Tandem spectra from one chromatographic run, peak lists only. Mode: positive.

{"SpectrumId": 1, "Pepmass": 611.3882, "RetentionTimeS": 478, "mass_to_charge": [87.0436, 201.1249, 229.1443, 421.3463, 425.3404, 608.8928, 608.9472, 609.4051, 609.4478, 611.3907], "y": [71, 72, 87, 62, 103, 85, 53, 60, 67, 999]}

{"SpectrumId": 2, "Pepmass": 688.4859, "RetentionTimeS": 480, "mass_to_charge": [117.0913, 175.1323, 186.1282, 215.1506, 233.1724, 234.1814, 244.1677, 291.2207, 685.4639, 686.4731], "y": [999, 940, 618, 576, 504, 398, 351, 317, 364, 411]}

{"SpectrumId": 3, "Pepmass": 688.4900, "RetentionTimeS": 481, "mass_to_charge": [81.0300, 99.0779, 117.0883, 175.1329, 186.1242, 215.1456, 233.1774, 685.4719, 686.5104, 688.4901], "y": [427, 477, 885, 626, 492, 999, 666, 412, 383, 482]}

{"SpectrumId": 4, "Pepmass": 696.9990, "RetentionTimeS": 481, "mass_to_charge": [101.0957, 244.1670, 291.1988, 401.2311, 429.2682, 688.9949, 693.4696, 694.4609, 695.4417, 697.0050], "y": [315, 374, 326, 353, 337, 411, 337, 326, 326, 999]}

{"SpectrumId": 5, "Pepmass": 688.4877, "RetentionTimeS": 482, "mass_to_charge": [117.0896, 175.1325, 186.1243, 215.1438, 233.1766, 244.1644, 273.1889, 291.2176, 337.1028, 686.4604], "y": [999, 518, 644, 336, 606, 261, 308, 317, 252, 252]}

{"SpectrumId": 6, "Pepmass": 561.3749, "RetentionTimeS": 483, "mass_to_charge": [95.0850, 174.1512, 207.1120, 235.1654, 260.1720, 327.3325, 483.2731, 559.3871, 559.5153, 561.3792], "y": [146, 73, 80, 73, 77, 73, 71, 294, 90, 999]}

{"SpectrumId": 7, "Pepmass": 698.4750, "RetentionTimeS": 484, "mass_to_charge": [115.0806, 117.0930, 186.1218, 215.1472, 233.1773, 244.1646, 360.7763, 389.2670, 643.8661, 698.4650], "y": [164, 164, 188, 197, 172, 459, 201, 229, 217, 999]}

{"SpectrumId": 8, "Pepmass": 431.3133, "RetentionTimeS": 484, "mass_to_charge": [95.0830, 156.8098, 163.0732, 163.1474, 341.3367, 366.1594, 413.3676, 429.2580, 429.3654, 431.3156], "y": [163, 103, 94, 120, 103, 100, 103, 188, 163, 999]}

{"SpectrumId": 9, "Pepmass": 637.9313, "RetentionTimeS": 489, "mass_to_charge": [81.0324, 87.0445, 115.0712, 203.1332, 258.1668, 261.1753, 445.2792, 635.4449, 636.4276, 637.9349], "y": [127, 999, 154, 125, 213, 198, 125, 281, 164, 848]}

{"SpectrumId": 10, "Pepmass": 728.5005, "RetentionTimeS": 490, "mass_to_charge": [117.0898, 175.1333, 215.1494, 717.5052, 724.6083, 725.4794, 725.6227, 726.0226, 726.5181, 728.4988], "y": [125, 47, 70, 40, 67, 49, 36, 159, 64, 999]}

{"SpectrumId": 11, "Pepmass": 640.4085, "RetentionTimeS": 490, "mass_to_charge": [81.0306, 87.0434, 195.0988, 229.1435, 637.4433, 637.9243, 638.3761, 638.4410, 638.6143, 640.4119], "y": [68, 186, 42, 85, 147, 64, 45, 192, 50, 999]}

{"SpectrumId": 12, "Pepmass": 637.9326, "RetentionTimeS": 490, "mass_to_charge": [87.0436, 229.1474, 242.1438, 258.1641, 261.1696, 287.1809, 316.2108, 337.1015, 635.4426, 637.9316], "y": [999, 203, 151, 421, 145, 197, 139, 251, 327, 730]}

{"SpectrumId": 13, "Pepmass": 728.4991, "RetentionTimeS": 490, "mass_to_charge": [117.0901, 175.1351, 186.1254, 215.1435, 233.1715, 414.3042, 725.6094, 726.0216, 726.5247, 728.5006], "y": [81, 56, 38, 43, 45, 55, 41, 140, 130, 999]}

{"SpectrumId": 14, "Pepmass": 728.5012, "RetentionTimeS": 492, "mass_to_charge": [115.0753, 117.0921, 175.1367, 215.1430, 244.1665, 273.1853, 371.2479, 726.0167, 726.5200, 728.5011], "y": [41, 78, 38, 44, 54, 45, 42, 146, 165, 999]}

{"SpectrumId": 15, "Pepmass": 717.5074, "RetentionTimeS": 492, "mass_to_charge": [115.0761, 117.0902, 175.1319, 186.1225, 215.1424, 233.1751, 244.1658, 337.1021, 371.2419, 715.4591], "y": [167, 999, 551, 572, 343, 279, 253, 231, 176, 217]}

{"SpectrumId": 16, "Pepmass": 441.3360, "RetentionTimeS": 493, "mass_to_charge": [121.1020, 147.1163, 187.0739, 279.1839, 333.1263, 339.2330, 421.3485, 439.2299, 439.3568, 441.3397], "y": [87, 50, 50, 54, 54, 54, 49, 44, 621, 999]}

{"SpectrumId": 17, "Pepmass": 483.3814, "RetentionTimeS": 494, "mass_to_charge": [163.1096, 164.9263, 195.1389, 263.2207, 480.5452, 480.8225, 481.2691, 481.3778, 481.5512, 483.3795], "y": [26, 26, 44, 29, 83, 29, 29, 72, 58, 999]}

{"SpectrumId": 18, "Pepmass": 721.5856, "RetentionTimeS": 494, "mass_to_charge": [117.0910, 175.1330, 186.1237, 291.2148, 337.1118, 562.3747, 718.5527, 719.3974, 719.4725, 721.5884], "y": [264, 358, 215, 124, 147, 128, 141, 128, 150, 999]}

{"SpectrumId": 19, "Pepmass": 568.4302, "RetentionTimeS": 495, "mass_to_charge": [93.0717, 95.0843, 147.1184, 157.1004, 182.1051, 184.1214, 310.3112, 476.3702, 565.4048, 568.4244], "y": [170, 211, 263, 196, 167, 202, 234, 393, 231, 999]}

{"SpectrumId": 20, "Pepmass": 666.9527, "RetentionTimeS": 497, "mass_to_charge": [87.0450, 200.1216, 487.3329, 599.4307, 600.4342, 646.4259, 663.4543, 664.4812, 664.9797, 666.9511], "y": [958, 120, 120, 210, 139, 120, 225, 255, 165, 999]}

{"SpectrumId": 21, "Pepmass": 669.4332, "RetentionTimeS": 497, "mass_to_charge": [87.0437, 145.0873, 200.1260, 203.1285, 229.1414, 258.1609, 599.4237, 666.9608, 667.4566, 669.4335], "y": [159, 38, 58, 45, 47, 51, 39, 173, 241, 999]}

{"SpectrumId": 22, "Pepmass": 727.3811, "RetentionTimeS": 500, "mass_to_charge": [233.1789, 337.1028, 338.1109, 339.1111, 413.2715, 414.3001, 724.4194, 724.4939, 725.4958], "y": [35, 999, 187, 38, 53, 96, 42, 62, 32]}

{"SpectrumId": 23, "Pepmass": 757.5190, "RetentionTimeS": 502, "mass_to_charge": [157.1057, 175.1327, 244.1624, 273.1805, 360.7557, 365.1343, 754.5688, 755.0392, 755.5444, 757.5219], "y": [19, 89, 26, 32, 21, 42, 28, 182, 155, 999]}

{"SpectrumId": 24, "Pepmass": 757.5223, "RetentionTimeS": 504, "mass_to_charge": [117.0898, 175.1316, 215.1457, 365.1355, 746.5291, 747.0347, 754.5228, 755.0369, 755.5380, 757.5206], "y": [48, 30, 47, 38, 34, 33, 56, 172, 155, 999]}

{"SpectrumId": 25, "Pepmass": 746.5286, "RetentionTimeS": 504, "mass_to_charge": [115.0767, 117.0904, 175.1320, 186.1245, 233.1770, 244.1635, 291.2106, 302.2060, 389.2470, 744.4980], "y": [316, 999, 310, 275, 444, 324, 517, 278, 305, 261]}

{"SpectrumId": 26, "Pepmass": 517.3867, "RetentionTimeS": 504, "mass_to_charge": [105.1356, 181.1673, 233.1194, 261.1485, 262.1558, 496.6609, 515.2614, 515.3162, 515.3589, 517.3898], "y": [76, 55, 62, 719, 79, 71, 52, 132, 322, 999]}

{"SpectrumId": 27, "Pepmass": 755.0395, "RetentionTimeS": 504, "mass_to_charge": [101.0944, 117.0896, 175.1345, 273.1846, 365.1386, 447.2939, 505.3459, 752.5412, 753.5380, 755.0448], "y": [197, 119, 199, 141, 231, 127, 117, 221, 257, 999]}

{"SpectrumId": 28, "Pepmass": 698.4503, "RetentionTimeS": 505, "mass_to_charge": [87.0434, 185.1165, 203.1282, 213.1202, 675.9496, 695.5656, 695.9716, 696.4724, 696.5568, 698.4507], "y": [278, 45, 81, 43, 45, 62, 150, 246, 55, 999]}

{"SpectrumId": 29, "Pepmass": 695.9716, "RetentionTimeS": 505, "mass_to_charge": [87.0440, 175.1334, 203.1266, 258.1773, 676.9474, 692.4785, 693.4623, 693.5032, 693.9991, 695.9780], "y": [881, 156, 184, 132, 113, 156, 271, 273, 149, 999]}

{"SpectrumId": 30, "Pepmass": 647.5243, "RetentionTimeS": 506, "mass_to_charge": [163.1513, 255.2336, 337.0219, 337.1046, 338.1086, 357.2773, 358.2823, 645.4908], "y": [37, 71, 40, 999, 106, 170, 47, 107]}

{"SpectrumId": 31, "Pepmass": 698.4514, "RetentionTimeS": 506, "mass_to_charge": [87.0431, 200.1183, 203.1286, 229.1457, 675.9565, 695.5441, 695.9786, 696.4761, 696.5439, 698.4508], "y": [135, 65, 36, 58, 36, 32, 298, 225, 30, 999]}

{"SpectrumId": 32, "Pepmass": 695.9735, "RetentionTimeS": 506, "mass_to_charge": [87.0434, 88.0466, 200.1213, 203.1265, 229.1441, 258.1685, 261.1690, 279.1851, 693.4929, 695.9691], "y": [991, 199, 283, 210, 273, 249, 225, 191, 461, 999]}

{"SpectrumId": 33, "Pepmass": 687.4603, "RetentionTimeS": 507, "mass_to_charge": [87.0432, 175.1332, 200.1235, 203.0914, 203.1261, 229.1416, 258.1698, 684.4592, 685.4357, 685.5194], "y": [999, 106, 383, 112, 444, 329, 153, 126, 177, 161]}

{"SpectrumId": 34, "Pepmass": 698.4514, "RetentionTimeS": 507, "mass_to_charge": [87.0434, 200.1217, 203.1273, 337.1089, 695.5118, 695.8587, 695.9705, 696.4785, 696.5509, 698.4524], "y": [367, 55, 33, 46, 39, 35, 227, 302, 37, 999]}

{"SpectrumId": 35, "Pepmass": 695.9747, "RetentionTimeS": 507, "mass_to_charge": [81.0307, 87.0440, 200.1199, 203.1290, 337.1088, 365.1353, 692.4568, 693.5065, 693.9977, 695.9743], "y": [179, 546, 177, 192, 77, 74, 112, 164, 216, 999]}

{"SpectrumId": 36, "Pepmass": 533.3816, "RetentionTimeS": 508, "mass_to_charge": [123.0433, 128.1054, 139.0349, 282.2780, 337.1024, 530.3412, 531.3271, 531.3874, 531.4988, 533.3787], "y": [57, 53, 47, 125, 88, 152, 103, 195, 49, 999]}

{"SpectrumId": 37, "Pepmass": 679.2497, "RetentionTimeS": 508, "mass_to_charge": [87.0444, 189.1281, 337.1046, 338.1059, 365.0834, 365.1335, 366.1407, 367.1446, 677.4238, 677.4572], "y": [181, 32, 812, 157, 52, 999, 323, 94, 138, 159]}

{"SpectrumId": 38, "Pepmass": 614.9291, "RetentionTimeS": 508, "mass_to_charge": [87.0442, 101.0737, 157.1240, 247.8389, 317.1759, 337.1053, 611.3856, 611.8799, 613.3270, 614.9267], "y": [481, 379, 759, 372, 467, 343, 999, 977, 401, 897]}

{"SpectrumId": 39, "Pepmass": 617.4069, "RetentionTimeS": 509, "mass_to_charge": [115.0755, 147.1206, 157.1189, 235.1629, 337.1023, 614.9290, 615.4245, 615.4789, 615.5633, 617.4122], "y": [153, 68, 72, 80, 155, 121, 380, 146, 95, 999]}

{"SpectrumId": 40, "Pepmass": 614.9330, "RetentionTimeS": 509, "mass_to_charge": [81.0278, 99.0790, 101.0942, 203.1355, 611.3839, 611.8914, 612.4106, 612.9138, 613.3375, 614.9326], "y": [318, 318, 266, 358, 427, 623, 283, 600, 271, 999]}

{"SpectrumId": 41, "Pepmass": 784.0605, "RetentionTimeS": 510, "mass_to_charge": [157.1002, 273.1864, 619.4326, 698.9521, 719.2152, 775.5483, 781.4945, 781.5358, 782.0820, 784.0580], "y": [270, 186, 190, 155, 182, 285, 274, 274, 159, 999]}

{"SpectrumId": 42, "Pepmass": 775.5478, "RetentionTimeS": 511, "mass_to_charge": [115.0788, 117.0903, 175.1315, 184.0721, 186.1251, 215.1465, 233.1749, 244.1669, 273.1878, 756.5641], "y": [193, 999, 694, 437, 612, 307, 501, 459, 252, 204]}

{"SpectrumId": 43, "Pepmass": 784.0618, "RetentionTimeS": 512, "mass_to_charge": [117.0881, 175.1302, 243.2102, 244.1651, 260.2376, 588.5321, 606.5382, 750.5836, 781.5719, 784.0618], "y": [413, 232, 272, 229, 303, 609, 265, 418, 323, 999]}

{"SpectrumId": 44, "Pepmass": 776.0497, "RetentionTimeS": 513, "mass_to_charge": [117.0904, 175.1324, 184.0735, 186.1226, 215.1445, 233.1762, 273.1880, 291.2186, 302.2093, 773.5566], "y": [999, 908, 193, 725, 677, 496, 386, 274, 191, 204]}

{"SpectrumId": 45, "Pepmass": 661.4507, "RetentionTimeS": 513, "mass_to_charge": [81.0314, 87.0441, 99.0765, 157.1199, 173.0767, 351.2517, 403.2411, 658.4946, 659.4914, 661.4526], "y": [78, 78, 51, 87, 72, 59, 62, 67, 175, 999]}

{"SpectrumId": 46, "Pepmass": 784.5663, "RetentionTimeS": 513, "mass_to_charge": [117.0904, 175.1360, 233.1753, 260.2403, 337.1019, 750.5900, 751.5923, 781.5801, 782.5785, 784.5638], "y": [442, 318, 246, 158, 158, 376, 149, 304, 243, 999]}

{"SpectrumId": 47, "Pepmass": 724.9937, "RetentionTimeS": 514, "mass_to_charge": [87.0451, 175.1336, 203.1286, 227.1298, 229.1458, 704.4702, 721.4817, 722.5233, 723.0148, 724.9970], "y": [657, 216, 203, 128, 126, 320, 124, 281, 189, 999]}

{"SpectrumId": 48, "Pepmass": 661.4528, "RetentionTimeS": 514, "mass_to_charge": [99.0821, 117.0901, 206.1422, 215.1634, 264.1897, 293.2069, 658.4646, 658.9704, 659.4773, 661.4545], "y": [49, 62, 66, 82, 48, 56, 43, 175, 202, 999]}

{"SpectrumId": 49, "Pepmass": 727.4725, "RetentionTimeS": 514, "mass_to_charge": [81.0294, 87.0432, 200.1196, 261.1705, 337.1037, 704.9661, 724.9921, 725.4957, 725.5610, 727.4744], "y": [36, 243, 38, 33, 51, 59, 229, 257, 34, 999]}

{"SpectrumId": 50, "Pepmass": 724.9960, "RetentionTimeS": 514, "mass_to_charge": [87.0439, 99.0801, 203.1262, 233.1727, 704.4741, 707.4658, 721.4669, 722.5131, 723.0143, 724.9982], "y": [671, 95, 251, 111, 174, 84, 180, 185, 235, 999]}

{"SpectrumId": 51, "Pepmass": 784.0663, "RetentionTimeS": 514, "mass_to_charge": [117.0892, 175.1362, 215.1454, 588.5352, 606.5522, 750.5979, 751.5853, 776.0427, 781.5760, 784.0629], "y": [232, 114, 175, 185, 113, 110, 156, 179, 282, 999]}

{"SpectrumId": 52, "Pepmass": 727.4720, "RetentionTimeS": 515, "mass_to_charge": [81.0295, 87.0435, 200.1223, 203.1270, 229.1427, 337.1045, 704.4634, 724.9948, 725.4966, 727.4731], "y": [28, 140, 28, 58, 26, 38, 33, 406, 314, 999]}

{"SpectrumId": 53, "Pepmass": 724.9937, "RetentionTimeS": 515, "mass_to_charge": [87.0439, 203.1281, 258.1656, 337.1068, 704.4620, 704.9658, 721.4856, 722.5173, 723.0163, 724.9956], "y": [782, 148, 108, 205, 200, 148, 108, 416, 205, 999]}

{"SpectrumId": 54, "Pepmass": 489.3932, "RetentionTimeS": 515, "mass_to_charge": [107.0786, 123.1203, 233.1577, 302.2135, 321.0579, 385.9742, 447.2982, 487.2928, 487.3568, 489.3927], "y": [66, 77, 77, 75, 62, 89, 62, 94, 168, 999]}

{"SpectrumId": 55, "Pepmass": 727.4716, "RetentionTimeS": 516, "mass_to_charge": [81.0294, 87.0439, 157.1216, 200.1264, 229.1434, 704.4662, 704.9742, 724.9966, 725.4959, 727.4733], "y": [33, 169, 23, 25, 35, 29, 22, 325, 250, 999]}

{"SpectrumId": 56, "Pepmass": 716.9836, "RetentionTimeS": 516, "mass_to_charge": [87.0438, 117.0918, 163.1089, 200.1224, 229.1390, 306.2751, 316.2066, 554.4887, 713.5425, 715.4654], "y": [999, 98, 70, 166, 82, 90, 70, 115, 98, 78]}

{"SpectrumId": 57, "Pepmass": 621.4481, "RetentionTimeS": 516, "mass_to_charge": [99.0796, 317.1775, 337.1016, 338.3413, 341.2177, 618.4177, 618.4725, 619.3692, 619.4262, 619.4690], "y": [265, 239, 333, 260, 822, 468, 572, 999, 848, 416]}

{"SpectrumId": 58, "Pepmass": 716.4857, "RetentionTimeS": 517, "mass_to_charge": [87.0449, 145.0889, 200.1264, 203.1289, 229.1407, 233.1747, 316.2009, 476.2982, 554.4711, 558.5065], "y": [999, 164, 275, 302, 148, 159, 183, 154, 183, 154]}

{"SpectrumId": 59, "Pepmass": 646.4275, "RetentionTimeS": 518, "mass_to_charge": [99.0800, 157.1232, 206.1408, 235.1640, 337.1052, 643.3977, 643.4519, 643.9504, 644.4485, 646.4250], "y": [110, 89, 106, 112, 999, 59, 52, 183, 103, 732]}

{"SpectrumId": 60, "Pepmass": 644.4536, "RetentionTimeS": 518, "mass_to_charge": [99.0790, 157.1237, 233.1776, 429.2818, 477.3551, 640.9074, 641.4308, 641.9114, 642.4695, 644.4500], "y": [856, 476, 353, 313, 605, 843, 999, 387, 347, 673]}

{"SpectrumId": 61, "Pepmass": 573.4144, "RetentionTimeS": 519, "mass_to_charge": [227.1264, 261.1172, 317.1750, 318.1685, 319.1778, 337.1090, 570.5247, 571.3978, 571.4352, 573.4109], "y": [108, 152, 999, 183, 108, 258, 103, 166, 127, 762]}

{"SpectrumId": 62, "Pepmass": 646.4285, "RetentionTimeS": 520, "mass_to_charge": [99.0776, 157.1231, 206.1391, 271.2380, 337.1049, 365.1412, 643.9579, 644.4516, 644.5035, 646.4297], "y": [65, 76, 67, 41, 999, 57, 133, 146, 73, 560]}

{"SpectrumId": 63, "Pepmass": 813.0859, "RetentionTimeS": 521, "mass_to_charge": [117.0891, 273.1862, 331.2126, 337.1038, 365.1365, 809.4668, 809.5966, 810.5994, 811.5396, 813.0894], "y": [413, 444, 289, 409, 382, 301, 710, 444, 328, 999]}

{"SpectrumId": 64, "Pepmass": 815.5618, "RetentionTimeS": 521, "mass_to_charge": [117.0904, 175.1359, 186.1253, 233.1767, 291.2152, 804.5735, 813.0855, 813.5255, 813.5867, 815.5627], "y": [65, 65, 40, 48, 30, 32, 179, 53, 191, 999]}

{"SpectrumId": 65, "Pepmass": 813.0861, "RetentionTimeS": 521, "mass_to_charge": [117.0894, 175.1357, 447.2968, 808.5943, 809.5211, 809.6041, 810.5387, 810.6169, 811.5773, 813.0784], "y": [416, 427, 168, 188, 213, 322, 199, 333, 248, 999]}

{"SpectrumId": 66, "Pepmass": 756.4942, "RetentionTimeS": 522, "mass_to_charge": [87.0442, 203.1299, 337.1064, 365.1321, 733.4948, 752.5650, 753.5363, 754.0139, 754.5144, 756.4941], "y": [279, 53, 140, 78, 102, 47, 64, 302, 313, 999]}

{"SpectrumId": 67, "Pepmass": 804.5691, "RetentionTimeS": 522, "mass_to_charge": [117.0895, 137.1097, 175.1334, 186.1253, 204.1542, 215.1465, 233.1725, 244.1653, 291.2168, 633.4438], "y": [999, 306, 566, 628, 312, 378, 654, 511, 283, 520]}

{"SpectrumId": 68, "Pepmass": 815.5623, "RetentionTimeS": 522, "mass_to_charge": [117.0919, 175.1325, 186.1285, 244.1650, 273.1892, 337.1055, 812.5730, 813.0861, 813.5883, 815.5624], "y": [44, 69, 31, 22, 20, 34, 29, 179, 185, 999]}

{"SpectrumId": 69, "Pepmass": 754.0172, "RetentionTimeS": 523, "mass_to_charge": [87.0442, 175.1333, 200.1239, 258.1662, 261.1648, 337.1050, 733.4883, 751.5449, 752.0475, 754.0177], "y": [338, 196, 157, 120, 143, 565, 177, 536, 184, 999]}

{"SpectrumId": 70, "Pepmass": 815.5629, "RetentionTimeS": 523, "mass_to_charge": [117.0915, 175.1373, 215.1442, 273.1891, 621.4203, 812.0654, 812.5679, 813.0839, 813.5854, 815.5607], "y": [52, 29, 23, 23, 28, 21, 23, 200, 158, 999]}

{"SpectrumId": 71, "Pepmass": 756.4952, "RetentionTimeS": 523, "mass_to_charge": [87.0429, 203.1269, 229.1417, 337.1041, 417.2490, 733.4844, 733.9950, 754.0180, 754.5194, 756.4954], "y": [126, 36, 46, 107, 43, 73, 50, 327, 197, 999]}

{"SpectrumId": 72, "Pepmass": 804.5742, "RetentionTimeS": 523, "mass_to_charge": [115.0763, 117.0907, 175.1334, 186.1223, 215.1463, 233.1767, 244.1659, 273.1887, 291.2184, 802.5524], "y": [318, 999, 920, 596, 228, 452, 416, 368, 450, 226]}

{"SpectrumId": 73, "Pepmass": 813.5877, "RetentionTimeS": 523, "mass_to_charge": [117.0898, 118.0934, 175.1317, 186.1244, 233.1727, 389.2507, 429.2784, 621.4191, 810.5963, 813.5840], "y": [244, 139, 331, 143, 309, 158, 141, 158, 221, 999]}

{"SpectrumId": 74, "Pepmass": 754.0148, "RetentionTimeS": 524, "mass_to_charge": [87.0440, 200.1228, 203.1286, 229.1436, 337.1043, 733.4939, 733.9979, 751.5465, 752.0439, 754.0167], "y": [899, 107, 171, 143, 280, 175, 155, 306, 177, 999]}

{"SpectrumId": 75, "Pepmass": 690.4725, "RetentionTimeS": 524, "mass_to_charge": [87.0423, 99.0776, 157.1239, 227.1340, 293.2108, 687.5169, 687.9937, 688.4738, 688.5067, 690.4750], "y": [195, 112, 91, 69, 82, 96, 146, 116, 124, 999]}

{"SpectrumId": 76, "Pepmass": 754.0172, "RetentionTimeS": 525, "mass_to_charge": [87.0443, 117.0925, 200.1206, 203.1287, 229.1432, 337.1054, 733.4902, 751.5414, 752.0369, 754.0173], "y": [446, 83, 96, 134, 106, 166, 103, 152, 148, 999]}

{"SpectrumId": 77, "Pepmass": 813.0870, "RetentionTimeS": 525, "mass_to_charge": [117.0902, 175.1300, 233.1766, 244.1667, 331.2155, 337.1074, 795.5414, 810.6144, 811.5602, 813.0807], "y": [232, 159, 168, 189, 151, 146, 140, 168, 197, 999]}

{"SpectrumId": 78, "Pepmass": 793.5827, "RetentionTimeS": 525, "mass_to_charge": [99.0800, 117.0905, 146.1122, 159.1338, 175.1330, 204.1514, 233.1769, 291.2162, 320.2422, 349.2542], "y": [313, 706, 181, 171, 999, 288, 418, 234, 216, 159]}

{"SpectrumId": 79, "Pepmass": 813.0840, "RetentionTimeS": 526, "mass_to_charge": [99.0800, 117.0881, 233.1741, 244.1634, 302.2049, 389.2513, 505.3396, 679.4725, 810.6022, 813.0815], "y": [152, 222, 130, 179, 132, 146, 140, 143, 169, 999]}

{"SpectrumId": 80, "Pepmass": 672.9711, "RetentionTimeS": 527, "mass_to_charge": [117.0905, 299.2524, 339.2604, 357.2778, 669.4420, 669.4940, 669.9318, 670.4337, 670.4848, 672.9631], "y": [246, 283, 250, 621, 587, 395, 864, 493, 442, 999]}

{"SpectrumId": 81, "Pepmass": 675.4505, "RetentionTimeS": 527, "mass_to_charge": [157.1207, 206.1386, 337.1060, 338.1091, 358.2828, 365.1376, 366.1394, 672.9807, 673.4732, 675.4506], "y": [123, 62, 498, 45, 45, 999, 149, 245, 204, 826]}

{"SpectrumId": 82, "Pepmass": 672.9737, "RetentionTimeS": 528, "mass_to_charge": [157.1203, 337.1062, 652.4240, 669.4261, 669.4710, 669.9291, 670.4307, 670.9486, 671.4625, 672.9742], "y": [963, 505, 427, 433, 608, 999, 759, 470, 686, 903]}

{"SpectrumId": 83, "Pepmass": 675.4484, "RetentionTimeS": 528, "mass_to_charge": [99.0799, 117.0919, 337.1063, 338.1099, 365.1368, 366.1419, 672.5121, 672.9703, 673.4752, 675.4504], "y": [61, 66, 432, 66, 999, 164, 60, 155, 159, 739]}

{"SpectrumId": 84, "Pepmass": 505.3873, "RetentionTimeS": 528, "mass_to_charge": [95.0877, 199.1628, 365.1299, 410.1663, 457.2766, 458.2806, 502.3496, 503.2793, 503.3481, 505.3874], "y": [67, 60, 81, 76, 138, 110, 83, 758, 117, 999]}

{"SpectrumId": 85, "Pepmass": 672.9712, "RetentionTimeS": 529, "mass_to_charge": [87.0474, 157.1232, 177.1631, 365.1352, 669.4602, 669.9431, 670.4526, 670.9730, 671.4521, 672.9661], "y": [408, 795, 326, 397, 403, 596, 999, 497, 916, 475]}

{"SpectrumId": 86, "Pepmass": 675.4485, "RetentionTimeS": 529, "mass_to_charge": [117.0923, 157.1244, 235.1674, 337.1028, 365.1372, 366.1352, 672.4855, 672.9731, 673.4828, 675.4539], "y": [48, 59, 75, 336, 999, 144, 48, 211, 180, 529]}

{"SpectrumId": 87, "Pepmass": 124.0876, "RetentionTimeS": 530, "mass_to_charge": [107.0604, 115.9605, 124.0861], "y": [18, 17, 999]}

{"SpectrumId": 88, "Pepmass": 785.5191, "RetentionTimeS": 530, "mass_to_charge": [87.0440, 233.1730, 337.1019, 365.1449, 763.0106, 782.5798, 783.0403, 783.5388, 783.6269, 785.5154], "y": [164, 58, 84, 53, 56, 61, 532, 477, 56, 999]}

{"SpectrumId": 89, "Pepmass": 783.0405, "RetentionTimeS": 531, "mass_to_charge": [87.0427, 99.0770, 117.0954, 365.1376, 763.0318, 779.5178, 779.5805, 780.5132, 780.5791, 783.0382], "y": [634, 166, 220, 169, 171, 284, 311, 277, 230, 999]}

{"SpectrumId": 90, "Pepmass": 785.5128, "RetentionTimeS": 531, "mass_to_charge": [87.0437, 203.1263, 762.5195, 763.0168, 781.5565, 782.5901, 782.8517, 783.0394, 783.5422, 785.5155], "y": [152, 33, 43, 44, 30, 30, 29, 298, 355, 999]}

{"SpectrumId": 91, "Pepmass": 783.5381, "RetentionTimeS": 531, "mass_to_charge": [81.0320, 87.0430, 337.1082, 733.4766, 762.5106, 763.0124, 763.4981, 780.5308, 781.0646, 783.5443], "y": [125, 569, 138, 132, 180, 147, 122, 214, 239, 999]}

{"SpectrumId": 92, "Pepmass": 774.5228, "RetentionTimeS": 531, "mass_to_charge": [87.0432, 108.0842, 175.1295, 184.0716, 200.1211, 203.1244, 233.1753, 258.1632, 291.2168, 771.5236], "y": [999, 120, 130, 225, 288, 187, 111, 134, 149, 115]}

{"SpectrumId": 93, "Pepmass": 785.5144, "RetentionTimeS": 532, "mass_to_charge": [87.0431, 88.0478, 203.1299, 258.1601, 762.5147, 763.0099, 781.5842, 783.0360, 783.5416, 785.5159], "y": [131, 23, 17, 27, 23, 34, 19, 359, 358, 999]}

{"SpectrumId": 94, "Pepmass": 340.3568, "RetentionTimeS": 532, "mass_to_charge": [92.9105, 114.0914, 157.0676, 163.0727, 209.2248, 331.9519, 338.1095, 338.3441, 338.8002, 340.3581], "y": [32, 45, 25, 107, 25, 25, 217, 33, 25, 999]}

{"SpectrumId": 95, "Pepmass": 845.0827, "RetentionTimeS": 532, "mass_to_charge": [215.1488, 337.1043, 365.1401, 841.2379, 841.5955, 842.1022, 842.6013, 843.1103, 843.5278, 845.0861], "y": [66, 57, 49, 92, 78, 190, 222, 130, 62, 999]}

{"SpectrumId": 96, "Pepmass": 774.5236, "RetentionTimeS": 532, "mass_to_charge": [81.0311, 87.0435, 117.0920, 145.0832, 200.1165, 203.1300, 229.1431, 258.1612, 771.5198, 772.5583], "y": [101, 999, 90, 126, 92, 136, 144, 92, 98, 98]}

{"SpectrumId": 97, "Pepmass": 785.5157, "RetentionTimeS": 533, "mass_to_charge": [87.0441, 203.1283, 429.2894, 762.5120, 763.0123, 763.5059, 782.5831, 783.0352, 783.5391, 785.5134], "y": [117, 20, 25, 59, 40, 22, 20, 342, 347, 999]}

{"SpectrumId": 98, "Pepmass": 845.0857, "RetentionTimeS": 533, "mass_to_charge": [117.0920, 172.0703, 175.1296, 841.5759, 841.9291, 842.1036, 842.6038, 843.1133, 843.5753, 845.0826], "y": [94, 42, 37, 79, 30, 184, 183, 114, 141, 999]}

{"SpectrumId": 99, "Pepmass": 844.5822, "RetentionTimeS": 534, "mass_to_charge": [81.0321, 117.0923, 233.1757, 447.2981, 841.2303, 841.5869, 841.9119, 842.0995, 842.6055, 844.5820], "y": [27, 47, 18, 25, 45, 51, 19, 108, 145, 999]}

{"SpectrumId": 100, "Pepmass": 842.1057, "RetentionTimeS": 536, "mass_to_charge": [87.0449, 117.0903, 175.1315, 233.1748, 365.1387, 795.5388, 839.5854, 840.1224, 840.5744, 842.1074], "y": [181, 429, 236, 145, 150, 201, 259, 264, 189, 999]}

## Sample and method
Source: Homo sapiens
Instrument: maXis
Sample: material: feces
Dataset: Danone fermentation study
Tags: fecal, fermentation, fermented foods
